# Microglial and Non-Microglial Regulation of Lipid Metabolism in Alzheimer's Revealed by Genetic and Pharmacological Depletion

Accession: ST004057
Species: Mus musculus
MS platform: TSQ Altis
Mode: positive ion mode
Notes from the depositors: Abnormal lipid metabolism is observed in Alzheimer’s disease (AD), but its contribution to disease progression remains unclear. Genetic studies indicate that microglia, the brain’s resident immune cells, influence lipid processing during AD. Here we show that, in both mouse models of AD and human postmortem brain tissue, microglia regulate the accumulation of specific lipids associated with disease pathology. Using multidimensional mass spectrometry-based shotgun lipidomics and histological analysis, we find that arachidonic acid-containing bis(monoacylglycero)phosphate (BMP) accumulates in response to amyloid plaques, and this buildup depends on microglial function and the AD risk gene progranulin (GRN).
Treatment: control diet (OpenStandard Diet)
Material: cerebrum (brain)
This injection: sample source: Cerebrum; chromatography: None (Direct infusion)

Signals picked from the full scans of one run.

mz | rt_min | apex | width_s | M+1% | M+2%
946.9 | 6.11 | 2.5e5 | 16 | - | -
967.9 | 6.11 | 2.3e5 | 17 | - | -
904.5 | 6.11 | 2.2e5 | 31 | - | -
853.7 | 6.12 | 6.8e5 | 4 | - | -
718.1 | 6.12 | 2.8e5 | 6 | - | -
987.1 | 6.12 | 2.0e5 | 6 | - | -
712.6 | 6.13 | 4.7e5 | 5 | - | -
890.2 | 6.13 | 3.9e5 | 6 | - | -
989.8 | 6.13 | 3.3e5 | 4 | - | -
897.6 | 6.13 | 3.1e5 | 46 | - | -
977.5 | 6.13 | 2.4e5 | 22 | - | -
728.5 | 6.13 | 2.3e5 | 30 | - | -
917.0 | 6.13 | 2.2e5 | 12 | - | -
998.9 | 6.15 | 4.5e5 | 10 | - | -
962.7 | 6.16 | 3.6e5 | 3 | - | -
858.0 | 6.16 | 3.2e5 | 6 | - | -
822.4 | 6.16 | 3.2e5 | 10 | - | -
725.8 | 6.16 | 3.0e5 | 6 | - | -
959.1 | 6.16 | 2.6e5 | 6 | - | -
911.0 | 6.16 | 2.3e5 | 25 | - | -
719.1 | 6.16 | 2.2e5 | 10 | - | -
917.6 | 6.16 | 2.2e5 | 5 | - | -
910.1 | 6.16 | 2.2e5 | 17 | - | -
671.6 | 6.17 | 2.8e5 | 22 | - | -
647.7 | 6.17 | 2.6e5 | 10 | - | -
939.4 | 6.17 | 2.3e5 | 18 | - | -
723.5 | 6.19 | 1.3e6 | 20 | - | -
995.4 | 6.19 | 3.1e5 | 5 | - | -
677.6 | 6.19 | 2.0e5 | 11 | - | -
829.0 | 6.20 | 2.3e5 | 6 | - | -
867.5 | 6.20 | 2.2e5 | 23 | - | -
856.8 | 6.21 | 3.0e5 | 19 | - | -
897.3 | 6.21 | 2.8e5 | 8 | - | -
854.2 | 6.21 | 2.4e5 | 9 | - | -
707.1 | 6.21 | 2.2e5 | 24 | - | -
954.1 | 6.21 | 2.1e5 | 14 | - | -
901.6 | 6.23 | 4.2e5 | 15 | 81 | -
672.6 | 6.23 | 2.5e5 | 12 | - | -
886.3 | 6.23 | 2.1e5 | 12 | - | -
985.0 | 6.23 | 2.1e5 | 11 | - | -
927.0 | 6.23 | 2.0e5 | 20 | - | -
747.9 | 6.24 | 3.6e5 | 5 | - | -
711.8 | 6.24 | 2.6e5 | 6 | - | -
928.8 | 6.24 | 2.5e5 | 38 | - | -
972.1 | 6.24 | 2.4e5 | 26 | - | -
946.7 | 6.24 | 2.3e5 | 12 | - | -
720.0 | 6.24 | 2.2e5 | 7 | - | -
878.3 | 6.24 | 2.2e5 | 26 | - | -
938.4 | 6.24 | 2.1e5 | 25 | - | -
662.9 | 6.25 | 4.7e5 | 6 | - | -
824.1 | 6.25 | 2.6e5 | 22 | - | -
896.2 | 6.25 | 2.3e5 | 6 | - | -
945.8 | 6.25 | 2.3e5 | 18 | - | -
861.1 | 6.25 | 2.2e5 | 6 | - | -
990.1 | 6.25 | 2.1e5 | 18 | - | -
996.8 | 6.25 | 2.1e5 | 38 | - | -
650.5 | 6.27 | 2.3e5 | 22 | - | -
623.0 | 6.27 | 2.2e5 | 11 | - | -
635.1 | 6.28 | 4.3e5 | 9 | - | -
717.9 | 6.28 | 4.0e5 | 4 | - | -
923.6 | 6.28 | 3.7e5 | 5 | - | -
981.4 | 6.28 | 2.4e5 | 20 | - | -
618.1 | 6.28 | 2.1e5 | 4 | - | -
750.8 | 6.29 | 3.7e5 | 6 | - | -
863.7 | 6.29 | 3.6e5 | 5 | - | -
847.3 | 6.29 | 2.8e5 | 9 | - | -
970.2 | 6.29 | 2.5e5 | 22 | - | -
624.8 | 6.29 | 2.5e5 | 7 | - | -
899.1 | 6.29 | 2.2e5 | 7 | - | -
909.1 | 6.29 | 2.2e5 | 27 | - | -
932.0 | 6.29 | 2.2e5 | 7 | - | -
988.1 | 6.29 | 2.1e5 | 26 | 82 | -
909.7 | 6.29 | 2.1e5 | 10 | - | -
699.6 | 6.31 | 7.1e5 | 3 | - | -
869.0 | 6.31 | 4.0e5 | 3 | 63 | -
884.0 | 6.31 | 3.9e5 | 9 | - | -
984.8 | 6.31 | 3.4e5 | 5 | - | -
846.8 | 6.31 | 3.1e5 | 22 | - | -
853.4 | 6.31 | 2.5e5 | 16 | - | -
838.1 | 6.31 | 2.2e5 | 5 | - | -
968.3 | 6.31 | 2.1e5 | 6 | - | -
674.0 | 6.32 | 8.4e5 | 5 | - | -
677.0 | 6.32 | 2.2e5 | 10 | - | -
600.4 | 6.33 | 5.8e5 | 24 | - | -
871.6 | 6.33 | 4.7e5 | 5 | - | -
980.9 | 6.33 | 2.8e5 | 6 | - | -
960.7 | 6.33 | 2.1e5 | 9 | - | -
708.9 | 6.35 | 2.6e5 | 14 | - | -
707.1 | 6.35 | 2.4e5 | 7 | - | -
859.3 | 6.35 | 2.2e5 | 6 | - | -
904.7 | 6.35 | 2.2e5 | 30 | - | -
870.4 | 6.35 | 2.1e5 | 13 | - | -
678.1 | 6.35 | 2.1e5 | 15 | - | -
712.3 | 6.36 | 6.4e5 | 4 | 57 | -
892.0 | 6.36 | 3.0e5 | 7 | - | -
892.5 | 6.36 | 3.0e5 | 34 | - | -
994.9 | 6.36 | 2.1e5 | 38 | - | -
703.5 | 6.37 | 6.0e5 | 3 | - | -
929.8 | 6.37 | 3.7e5 | 15 | - | -
912.0 | 6.39 | 2.6e5 | 26 | - | -
712.8 | 6.39 | 2.3e5 | 7 | - | -
647.9 | 6.39 | 2.1e5 | 11 | - | -
648.6 | 6.40 | 4.9e5 | 3 | - | -
897.3 | 6.40 | 4.0e5 | 4 | 82 | -
918.8 | 6.40 | 2.5e5 | 18 | - | -
832.1 | 6.40 | 2.5e5 | 10 | - | -
881.6 | 6.40 | 2.5e5 | 32 | - | -
650.0 | 6.40 | 2.1e5 | 17 | - | -
730.2 | 6.41 | 5.4e5 | 10 | - | -
934.1 | 6.41 | 3.9e5 | 6 | - | -
967.9 | 6.41 | 2.4e5 | 12 | 89 | -
879.7 | 6.41 | 2.1e5 | 18 | - | -
673.2 | 6.43 | 4.1e5 | 8 | - | -
950.7 | 6.43 | 4.0e5 | 10 | 72 | -
673.7 | 6.43 | 3.7e5 | 3 | - | -
901.3 | 6.43 | 2.7e5 | 17 | - | -
715.2 | 6.43 | 2.2e5 | 6 | - | -
746.6 | 6.44 | 6.0e5 | 43 | - | -
862.9 | 6.44 | 4.1e5 | 12 | - | -
629.2 | 6.44 | 3.7e5 | 8 | - | -
915.4 | 6.44 | 2.4e5 | 7 | 90 | -
888.0 | 6.44 | 2.3e5 | 16 | - | -
981.9 | 6.44 | 2.3e5 | 49 | - | -
860.5 | 6.45 | 2.6e5 | 37 | - | -
931.2 | 6.45 | 2.1e5 | 18 | - | -
663.8 | 6.45 | 2.0e5 | 6 | - | -
717.4 | 6.47 | 6.5e5 | 11 | - | -
637.5 | 6.47 | 4.1e5 | 14 | - | -
928.1 | 6.47 | 3.5e5 | 3 | - | -
661.1 | 6.47 | 2.6e5 | 10 | - | -
953.2 | 6.47 | 2.4e5 | 18 | - | -
969.5 | 6.47 | 2.1e5 | 10 | - | -
745.7 | 6.48 | 4.2e5 | 38 | - | -
657.6 | 6.48 | 3.8e5 | 34 | - | -
891.4 | 6.48 | 3.2e5 | 37 | - | -
827.2 | 6.48 | 3.1e5 | 15 | - | -
748.1 | 6.48 | 3.0e5 | 14 | - | -
656.5 | 6.48 | 2.6e5 | 8 | - | -
885.3 | 6.48 | 2.6e5 | 18 | - | -
893.5 | 6.48 | 2.5e5 | 88 | - | -
617.1 | 6.49 | 2.3e5 | 8 | - | -
934.4 | 6.49 | 2.3e5 | 31 | - | -
646.0 | 6.49 | 2.3e5 | 7 | - | -
733.0 | 6.49 | 2.2e5 | 6 | - | -
718.6 | 6.51 | 5.8e5 | 7 | - | -
851.5 | 6.51 | 4.7e5 | 5 | - | -
727.5 | 6.51 | 2.4e5 | 13 | - | -
907.5 | 6.51 | 2.3e5 | 40 | - | -
919.5 | 6.51 | 2.2e5 | 11 | - | -
866.2 | 6.51 | 2.1e5 | 24 | - | -
945.5 | 6.52 | 3.1e5 | 9 | 66 | -
947.1 | 6.52 | 2.2e5 | 9 | - | -
704.2 | 6.53 | 2.9e5 | 11 | - | -
675.9 | 6.53 | 2.5e5 | 15 | - | -
623.1 | 6.55 | 3.0e5 | 15 | - | -
689.3 | 6.55 | 2.5e5 | 14 | - | -
942.0 | 6.55 | 2.4e5 | 10 | - | -
906.6 | 6.56 | 4.5e5 | 6 | - | -
905.6 | 6.56 | 3.9e5 | 12 | - | -
827.7 | 6.56 | 3.7e5 | 50 | - | -
825.8 | 6.56 | 3.0e5 | 26 | - | -
678.3 | 6.56 | 2.1e5 | 22 | - | -
611.4 | 6.57 | 5.6e5 | 4 | - | -
610.4 | 6.57 | 3.4e5 | 3 | - | -
937.5 | 6.57 | 2.8e5 | 17 | - | -
936.4 | 6.57 | 2.3e5 | 20 | - | -
655.5 | 6.57 | 2.1e5 | 61 | - | -
945.8 | 6.57 | 2.1e5 | 6 | - | -
882.2 | 6.57 | 2.1e5 | 18 | - | -
648.5 | 6.57 | 2.1e5 | 20 | - | -
871.9 | 6.59 | 2.6e5 | 4 | - | -
919.2 | 6.59 | 2.4e5 | 6 | - | -
920.1 | 6.59 | 2.4e5 | 7 | - | -
932.0 | 6.59 | 2.2e5 | 11 | - | -
714.2 | 6.59 | 2.2e5 | 14 | - | -
987.2 | 6.59 | 2.2e5 | 9 | - | -
635.5 | 6.60 | 4.5e5 | 6 | - | -
721.4 | 6.60 | 4.1e5 | 18 | - | -
887.3 | 6.60 | 2.3e5 | 15 | - | -
958.1 | 6.60 | 2.1e5 | 5 | - | -
686.0 | 6.60 | 2.1e5 | 10 | - | -
890.0 | 6.61 | 2.7e5 | 21 | - | -
637.3 | 6.61 | 2.5e5 | 10 | - | -
978.0 | 6.61 | 2.4e5 | 10 | - | -
896.2 | 6.61 | 2.2e5 | 16 | - | -
671.5 | 6.63 | 3.6e5 | 50 | 68 | -
836.2 | 6.63 | 2.3e5 | 9 | - | -
985.6 | 6.63 | 2.2e5 | 23 | - | -
849.8 | 6.64 | 4.8e5 | 9 | - | -
972.0 | 6.65 | 3.4e5 | 13 | 85 | -
699.4 | 6.65 | 2.6e5 | 34 | - | -
959.7 | 6.65 | 2.3e5 | 13 | - | -
674.7 | 6.67 | 6.2e5 | 14 | - | -
749.1 | 6.67 | 3.3e5 | 19 | - | -
822.4 | 6.67 | 3.2e5 | 7 | - | -
627.1 | 6.67 | 2.2e5 | 22 | - | -
979.8 | 6.67 | 2.2e5 | 39 | - | -
967.4 | 6.67 | 2.1e5 | 3 | - | -
624.5 | 6.68 | 4.9e5 | 3 | 36 | -
625.3 | 6.68 | 4.8e5 | 3 | - | -
716.4 | 6.68 | 2.6e5 | 9 | - | -
641.3 | 6.68 | 2.3e5 | 26 | - | -
982.9 | 6.68 | 2.3e5 | 6 | - | -
963.9 | 6.68 | 2.3e5 | 16 | 83 | -
965.9 | 6.68 | 2.1e5 | 28 | - | -
685.5 | 6.69 | 2.9e5 | 39 | - | -
969.5 | 6.69 | 2.3e5 | 15 | - | -
612.3 | 6.69 | 2.1e5 | 14 | - | -
994.7 | 6.71 | 3.1e5 | 9 | - | -
991.0 | 6.71 | 2.3e5 | 33 | - | -
876.4 | 6.71 | 2.1e5 | 18 | - | -
865.6 | 6.72 | 2.8e5 | 23 | - | -
886.2 | 6.72 | 2.3e5 | 14 | - | -
621.2 | 6.73 | 3.9e5 | 5 | - | -
647.2 | 6.73 | 3.0e5 | 4 | - | -
661.8 | 6.73 | 2.8e5 | 15 | - | -
874.0 | 6.73 | 2.7e5 | 22 | - | -
934.9 | 6.73 | 2.2e5 | 19 | 93 | -
894.0 | 6.73 | 2.1e5 | 28 | - | -
643.2 | 6.75 | 3.7e5 | 17 | - | -
942.0 | 6.75 | 3.3e5 | 8 | - | -
667.5 | 6.75 | 2.2e5 | 18 | - | -
719.6 | 6.76 | 6.0e5 | 14 | - | -
898.7 | 6.77 | 6.4e5 | 6 | - | -
635.3 | 6.77 | 3.1e5 | 12 | - | -
892.0 | 6.77 | 2.6e5 | 11 | - | -
677.3 | 6.77 | 2.4e5 | 30 | - | -
939.3 | 6.77 | 2.2e5 | 19 | 85 | -
884.1 | 6.77 | 2.2e5 | 10 | - | -
663.8 | 6.77 | 2.2e5 | 10 | - | -
889.0 | 6.77 | 2.1e5 | 10 | - | -
973.4 | 6.77 | 2.1e5 | 6 | - | -
779.4 | 6.79 | 4.0e5 | 5 | - | -
952.2 | 6.79 | 3.4e5 | 6 | - | -
941.1 | 6.79 | 2.2e5 | 6 | - | -
714.2 | 6.79 | 2.1e5 | 9 | - | -
674.3 | 6.80 | 7.7e5 | 16 | - | -
946.7 | 6.80 | 2.4e5 | 18 | - | -
728.7 | 6.80 | 2.3e5 | 11 | - | -
992.6 | 6.80 | 2.2e5 | 4 | - | -
644.5 | 6.81 | 5.0e5 | 3 | - | -
877.2 | 6.81 | 2.1e5 | 5 | - | -
869.6 | 6.83 | 6.7e5 | 3 | - | -
870.2 | 6.83 | 3.8e5 | 7 | - | -
613.1 | 6.83 | 2.6e5 | 19 | - | -
666.2 | 6.83 | 2.5e5 | 15 | - | -
959.4 | 6.83 | 2.4e5 | 28 | - | -
637.3 | 6.83 | 2.2e5 | 7 | - | -
971.2 | 6.83 | 2.1e5 | 6 | - | -
676.5 | 6.84 | 6.1e5 | 4 | 60 | -
777.9 | 6.84 | 3.9e5 | 6 | - | -
827.3 | 6.84 | 2.4e5 | 7 | - | -
875.6 | 6.87 | 3.9e5 | 19 | - | -
686.1 | 6.87 | 2.9e5 | 6 | - | -
945.7 | 6.87 | 2.1e5 | 10 | - | -
653.0 | 6.88 | 3.2e5 | 11 | - | -
823.6 | 6.91 | 6.7e5 | 4 | - | -
976.4 | 6.91 | 2.1e5 | 17 | - | -
830.3 | 6.92 | 3.2e5 | 7 | - | -
713.6 | 6.93 | 7.3e5 | 3 | - | -
